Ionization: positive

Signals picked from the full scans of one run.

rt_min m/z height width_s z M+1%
14.70 453.793 1.3e1 5 - -
14.70 147.949 1.1e1 4 - -
14.70 256.912 1.0e1 5 - -
14.70 125.971 9.1e0 4 - -
14.71 466.425 2.4e1 6 - -
14.71 539.178 2.3e1 2 - -
14.71 524.506 2.5e1 6 - -
14.71 586.534 1.4e1 3 - -
14.71 674.653 1.3e1 5 - -
14.71 476.420 1.1e1 3 - -
14.71 565.545 1.0e1 3 - -
14.71 603.550 9.1e0 3 - -
14.72 141.978 5.1e1 3 - -
14.72 552.540 3.7e1 8 - -
14.72 496.478 3.2e1 6 - -
14.72 157.084 3.1e1 15 - -
14.72 591.570 1.0e1 4 - -
14.73 550.531 3.0e1 3 - -
14.73 576.543 2.7e1 3 - -
14.73 464.416 1.9e1 6 - -
14.73 506.262 1.7e1 9 - -
14.74 534.489 3.4e1 6 - -
14.74 478.432 2.2e1 5 - -
14.74 558.483 2.0e1 6 - -
14.74 244.882 1.3e1 5 - -
14.74 493.462 1.1e1 6 - -
14.75 522.488 3.2e1 5 - -
14.75 608.595 2.3e1 5 - -
14.75 574.524 2.2e1 3 - -
14.76 468.457 2.6e1 6 - -
14.76 521.482 1.5e1 4 - -
14.76 167.991 1.0e1 6 - -
14.76 692.707 9.1e0 6 - -
14.76 596.602 2.8e1 8 - -
14.76 466.433 2.6e1 11 - -
14.76 355.275 1.2e1 5 - -
14.76 427.243 9.1e0 4 - -
14.77 566.548 3.1e1 3 - -
14.77 454.444 1.8e1 5 - -
14.77 644.591 1.7e1 6 - -
14.78 604.574 3.2e1 9 - -
14.78 546.494 3.0e1 8 - -
14.78 628.596 1.6e1 4 - -
14.78 137.962 1.4e1 5 - -
14.79 562.522 2.4e1 4 - -
14.79 634.616 2.3e1 3 - -
14.79 616.580 1.8e1 5 - -
14.79 183.963 1.6e1 6 - -
14.79 631.585 1.6e1 4 - -
14.79 551.518 1.5e1 4 - -
14.81 145.955 4.2e1 11 - -
14.81 522.500 3.7e1 5 - -
14.81 468.443 3.7e1 11 - -
14.81 510.496 3.5e1 10 1 43
14.81 245.879 2.9e1 3 - -
14.81 538.529 2.8e1 6 - -
14.81 581.566 1.7e1 6 - -
14.81 573.519 1.3e1 4 - -
14.81 440.423 1.1e1 5 - -
14.81 100.957 1.0e1 3 - -
14.82 465.254 5.4e1 13 - -
14.82 648.642 2.2e1 5 - -
14.82 616.569 2.0e1 3 - -
14.82 270.094 1.4e1 7 - -
14.82 549.511 2.4e1 4 - -
14.82 579.562 2.0e1 5 - -
14.82 140.955 1.2e1 3 - -
14.82 256.903 1.0e1 5 - -
14.83 484.484 2.3e1 8 - -
14.83 577.547 2.1e1 3 - -
14.83 495.469 1.5e1 5 - -
14.83 531.381 9.1e0 4 - -
14.84 607.594 1.6e1 4 - -
14.85 534.499 5.1e1 7 1 48
14.85 506.466 4.3e1 16 - -
14.85 591.548 1.8e1 5 - -
14.85 628.576 1.3e1 3 - -
14.85 502.447 1.0e1 4 - -
14.86 504.444 3.3e1 10 - -
14.86 498.494 2.0e1 5 - -
14.86 514.528 1.4e1 3 - -
14.87 518.463 3.7e1 4 - -
14.87 662.647 2.3e1 3 1 48
14.87 566.557 4.2e1 3 - -
14.87 498.501 2.9e1 3 - -
14.88 606.590 4.1e1 7 - -
14.88 594.584 3.6e1 13 - -
14.88 620.599 3.6e1 6 - -
14.88 492.448 3.2e1 19 1 41
14.88 562.529 3.2e1 4 1 54
14.88 241.881 2.8e1 6 - -
14.88 597.591 1.7e1 4 - -
14.88 442.434 1.3e1 5 - -
14.88 156.992 1.0e1 4 - -
14.89 223.988 5.0e1 14 - -
14.89 521.471 2.3e1 5 - -
14.89 638.644 2.3e1 8 - -
14.89 530.448 2.0e1 4 - -
14.90 508.479 5.3e1 6 - -
14.90 482.458 4.1e1 9 - -
14.90 157.086 3.2e1 8 - -
14.91 141.980 5.9e1 7 - -
14.91 592.572 4.9e1 8 - -
14.91 604.569 4.0e1 3 - -
14.91 245.879 3.6e1 7 - -
14.91 650.647 2.2e1 3 - -
14.91 653.655 1.1e1 4 - -
14.92 564.538 4.4e1 9 - -
14.92 484.475 2.8e1 4 - -
14.92 674.646 2.5e1 3 - -
14.92 138.970 2.2e1 6 - -
14.92 623.626 2.1e1 7 - -
14.92 545.486 1.0e1 4 - -
14.93 468.450 2.9e1 4 - -
14.93 101.506 2.7e1 7 - -
14.93 591.561 1.9e1 5 - -
14.93 651.646 1.7e1 3 - -
14.93 637.643 1.7e1 11 - -
14.93 700.672 1.1e1 4 - -
14.93 494.467 4.8e1 18 - -
14.93 498.490 3.2e1 3 - -
14.93 641.581 1.0e1 5 - -
14.94 602.559 3.2e1 10 - -
14.94 630.586 2.9e1 10 - -
14.94 551.517 2.7e1 4 - -
14.94 478.431 2.1e1 5 - -
14.94 302.900 1.5e1 5 - -
14.95 470.459 2.6e1 5 - -
14.95 589.538 2.1e1 6 - -
14.95 553.547 2.0e1 7 - -
14.95 628.553 1.9e1 8 - -
14.95 659.632 1.6e1 5 - -
14.95 440.420 1.1e1 5 - -
14.95 102.505 1.1e1 6 - -
14.96 508.486 5.7e1 5 - -
14.96 608.609 4.1e1 5 - -
14.96 560.509 4.1e1 17 - -
14.96 622.627 3.4e1 6 - -
14.96 504.451 2.5e1 7 - -
14.96 588.554 2.5e1 5 - -
14.96 556.580 2.4e1 6 - -
14.97 568.571 3.1e1 4 - -
14.97 647.622 1.8e1 4 - -
14.97 672.619 1.7e1 6 - -
14.97 629.604 9.1e0 4 - -
14.98 616.587 2.5e1 8 1 64
14.98 670.601 2.1e1 4 - -
14.98 469.467 1.5e1 3 - -
14.98 618.594 4.1e1 6 - -
14.98 554.565 3.8e1 4 - -
14.98 532.475 3.6e1 19 - -
14.98 631.583 1.2e1 5 - -
14.99 480.451 4.1e1 16 - -
14.99 518.458 3.5e1 7 - -
14.99 468.437 3.4e1 3 - -
14.99 628.584 2.3e1 5 - -
14.99 509.490 2.0e1 3 - -
14.99 456.447 2.0e1 7 - -
15.00 620.611 4.3e1 14 - -
15.00 142.991 3.4e1 3 - -
15.00 546.495 3.3e1 6 - -
15.00 668.598 1.7e1 8 - -
15.00 598.471 1.7e1 4 - -
15.00 556.476 1.3e1 5 - -
15.00 541.557 1.3e1 4 - -
15.01 579.553 2.9e1 4 - -
15.01 549.503 2.3e1 6 - -
15.01 531.447 2.0e1 5 - -
15.02 186.980 5.1e1 6 - -
15.02 523.509 3.0e1 5 - -
15.02 587.552 2.4e1 5 - -
15.02 143.064 2.0e1 9 - -
15.02 554.420 1.4e1 3 - -
15.03 520.484 5.1e1 13 - -
15.03 590.554 5.0e1 9 - -
15.03 580.574 4.6e1 10 - -
15.03 618.585 3.5e1 3 - -
15.03 484.486 2.9e1 5 - -
15.03 498.482 2.8e1 3 - -
15.03 609.596 2.3e1 7 - -
15.03 603.408 1.9e1 9 - -
15.03 490.446 1.7e1 5 - -
15.04 355.276 1.1e1 3 - -
15.04 619.416 1.0e1 4 - -
15.04 111.776 9.4e0 4 - -
15.04 552.546 4.8e1 17 - -
15.04 632.603 4.3e1 5 1 57
15.04 535.498 2.5e1 5 - -
15.04 605.588 2.0e1 5 - -
15.04 457.343 1.3e1 4 - -
15.04 338.348 1.1e1 5 - -
15.05 524.509 6.1e1 13 - -
15.05 482.460 4.6e1 2 - -
15.05 582.593 4.4e1 4 - -
15.05 138.975 4.1e1 6 - -
15.05 468.449 3.2e1 7 - -
15.05 558.489 3.2e1 8 - -
15.05 541.552 1.3e1 6 - -
15.06 568.574 4.0e1 3 - -
15.06 618.595 3.9e1 6 - -
15.06 101.505 3.3e1 6 - -
15.06 621.613 2.1e1 4 - -
15.06 153.953 1.1e1 4 - -
15.07 496.479 6.0e1 29 - -
15.07 548.508 5.7e1 19 - -
15.07 521.477 2.6e1 6 - -
15.07 579.564 2.4e1 7 - -
15.07 601.548 1.8e1 4 - -
15.08 524.503 5.3e1 7 - -
15.08 630.586 2.8e1 5 - -
15.08 113.963 2.4e1 26 - -
15.08 611.650 1.6e1 5 - -
15.08 125.965 1.4e1 3 - -
15.09 494.463 5.6e1 11 - -
15.09 560.512 4.2e1 2 - -
15.09 650.651 3.4e1 16 - -
15.09 505.255 2.8e1 7 - -
15.09 528.540 2.6e1 7 - -
15.09 413.295 2.1e1 3 - -
15.09 137.963 2.1e1 8 - -
15.09 103.960 2.0e1 12 - -
15.09 471.470 1.6e1 6 - -
15.09 620.601 4.5e1 2 - -
15.09 604.575 4.5e1 6 - -
15.09 551.526 3.0e1 8 - -
15.09 484.478 2.9e1 4 - -
15.09 619.594 2.6e1 8 - -
15.09 544.463 2.6e1 3 - -
15.09 514.510 2.4e1 4 - -
15.10 145.955 6.0e1 17 - -
15.10 595.590 2.5e1 6 - -
15.10 499.499 2.1e1 3 - -
15.10 555.554 1.9e1 4 - -
15.10 167.986 1.8e1 9 - -
15.11 564.540 5.7e1 4 - -
15.11 634.623 4.4e1 4 - -
15.11 165.992 4.3e1 4 - -
15.11 568.581 3.9e1 3 - -
15.11 284.904 3.3e1 6 - -
15.11 492.449 3.3e1 4 - -
15.11 593.584 2.4e1 3 - -
15.11 101.965 2.2e1 16 - -
15.11 690.662 2.0e1 4 - -
15.11 136.020 1.5e1 6 - -
15.11 476.402 1.5e1 6 - -
15.11 507.258 1.5e1 6 - -
15.11 105.952 1.2e1 7 - -
15.11 472.478 1.1e1 8 - -
15.12 532.476 3.8e1 6 - -
15.12 539.525 3.2e1 12 - -
15.12 565.552 3.0e1 11 - -
15.12 549.513 2.7e1 9 - -
15.12 137.967 2.6e1 4 - -
15.12 542.552 2.2e1 6 - -
15.12 513.520 2.0e1 3 - -
15.12 178.990 1.8e1 8 - -
15.12 505.448 1.7e1 8 - -
15.12 483.473 1.4e1 4 - -
15.12 295.892 1.0e1 7 - -
15.13 546.493 4.2e1 2 - -
15.13 602.564 3.8e1 5 - -
15.13 525.520 3.0e1 4 - -
15.13 704.688 1.7e1 7 - -
15.14 142.992 4.6e1 7 - -
15.14 138.974 3.9e1 5 - -
15.14 454.436 1.9e1 10 - -
15.15 576.546 5.8e1 6 - -
15.15 512.509 4.5e1 7 - -
15.15 648.637 4.1e1 4 - -
15.15 636.640 3.6e1 8 - -
15.15 143.069 2.6e1 19 - -
15.15 509.481 2.6e1 9 - -
15.15 140.956 1.8e1 6 - -
15.15 632.602 4.2e1 6 - -
15.15 498.488 3.5e1 7 - -
15.15 616.569 3.2e1 8 - -
15.15 579.555 2.8e1 5 - -
15.15 567.557 2.6e1 5 - -
15.15 586.521 2.4e1 11 - -
15.15 577.541 2.4e1 7 - -
15.16 115.964 5.7e1 40 - -
15.16 540.542 4.8e1 3 - -
15.16 165.987 4.4e1 14 - -
15.16 614.546 3.2e1 7 - -
15.16 670.622 2.8e1 7 - -
15.16 581.580 2.7e1 5 - -
15.16 684.633 2.0e1 4 - -
15.16 554.416 1.9e1 4 - -
15.16 665.670 1.3e1 5 - -
15.16 575.391 9.1e0 6 - -
15.17 508.482 6.5e1 27 - -
15.17 101.506 4.3e1 26 - -
15.17 146.978 3.4e1 9 - -
15.17 607.600 2.9e1 7 - -
15.17 511.501 2.7e1 6 - -
15.18 506.463 5.0e1 15 - -
15.18 245.877 3.4e1 18 - -
15.18 466.415 3.1e1 5 - -
15.18 563.526 2.6e1 3 - -
15.18 313.900 2.0e1 3 - -
15.18 456.439 1.8e1 6 - -
15.18 274.899 1.3e1 4 - -
15.18 481.445 1.2e1 4 - -
15.18 471.476 1.1e1 5 - -
15.19 592.561 5.6e1 4 - -
15.19 588.537 4.1e1 14 - -
15.19 648.629 3.9e1 3 - -
15.19 587.528 2.3e1 8 - -
15.19 103.955 2.1e1 5 - -
15.19 244.885 1.9e1 8 - -
15.20 525.509 3.4e1 6 - -
15.20 569.572 1.9e1 4 - -
15.20 113.513 1.7e1 15 - -
15.20 519.460 1.6e1 3 - -
15.20 111.684 1.2e1 5 - -
15.20 610.621 4.3e1 6 - -
15.20 515.349 3.9e1 6 - -
15.20 509.486 2.8e1 5 - -
15.20 528.535 2.2e1 7 - -
15.20 112.115 1.2e1 4 - -
15.21 546.492 4.5e1 7 - -
15.21 478.430 2.0e1 5 - -
15.21 183.956 1.1e1 5 - -
15.22 596.597 5.0e1 11 - -
15.22 553.547 3.2e1 3 - -
15.22 583.581 2.9e1 5 - -
15.23 574.528 5.1e1 15 - -
15.23 484.480 3.9e1 6 - -
15.23 638.646 3.8e1 6 - -
15.23 603.571 2.4e1 5 - -
15.23 612.536 2.0e1 8 - -
15.23 514.532 1.6e1 4 - -
15.23 730.694 1.6e1 8 - -
15.23 102.506 1.2e1 16 - -
15.24 532.477 5.1e1 12 - -
15.24 511.493 3.6e1 4 - -
15.24 492.444 3.0e1 9 - -
15.24 621.617 3.0e1 3 - -
15.24 207.013 1.0e1 2 - -
15.25 594.587 6.0e1 20 - -
15.25 558.496 4.2e1 4 - -
15.25 369.285 3.9e1 6 - -
15.25 556.566 1.9e1 12 - -
15.25 241.882 1.6e1 10 - -
15.25 156.987 1.5e1 3 - -
15.25 167.985 1.2e1 9 - -
15.26 606.587 6.4e1 19 - -
15.26 622.613 5.2e1 9 - -
15.26 512.517 5.2e1 12 - -
15.26 178.990 2.0e1 9 - -
15.26 464.428 1.4e1 5 - -
15.26 105.954 1.1e1 13 - -
15.26 620.606 5.3e1 5 - -
15.26 618.601 4.3e1 6 - -
15.26 472.329 2.0e1 7 - -
15.26 591.249 1.9e1 3 - -
15.26 124.960 1.3e1 3 - -
15.27 223.983 5.8e1 5 - -
15.27 568.572 5.4e1 11 - -
15.27 624.638 4.9e1 11 - -
15.27 165.991 4.1e1 11 - -
15.27 523.496 3.6e1 6 - -
15.28 590.558 6.2e1 17 1 48
15.28 582.587 4.8e1 5 - -
15.28 101.008 4.4e1 26 - -
15.28 525.520 4.1e1 7 - -
15.28 593.580 3.3e1 8 - -
15.28 674.634 3.2e1 4 - -
15.28 581.575 3.2e1 8 - -
15.28 664.666 3.1e1 6 - -
15.28 521.487 2.9e1 11 - -
15.28 117.960 2.6e1 12 - -
15.28 313.898 2.5e1 9 - -
15.28 100.961 2.5e1 5 - -
15.28 670.608 2.4e1 5 - -
15.28 692.681 2.0e1 4 - -
15.29 560.508 5.7e1 16 1 57
15.29 563.530 3.8e1 8 - -
15.29 369.293 3.6e1 7 - -
15.29 110.019 3.3e1 3 - -
15.29 468.451 2.8e1 11 - -
15.29 589.233 2.7e1 4 - -
15.30 100.010 6.4e1 41 - -
15.30 672.633 3.5e1 13 - -
15.30 103.957 2.5e1 7 - -
15.30 516.450 1.8e1 2 - -
15.30 724.656 1.4e1 8 - -
15.30 699.639 1.1e1 4 - -
15.31 595.596 2.9e1 4 - -
15.31 497.499 2.5e1 8 - -
15.31 663.655 1.7e1 5 - -
15.31 449.365 1.0e1 4 - -
15.31 616.570 4.3e1 4 - -
15.31 138.972 3.9e1 4 - -
15.31 651.656 3.1e1 9 - -
15.31 497.483 2.6e1 18 - -
15.31 617.582 2.3e1 7 - -
15.31 114.017 2.2e1 6 - -
15.31 542.542 2.0e1 3 - -
15.31 154.970 1.7e1 5 - -
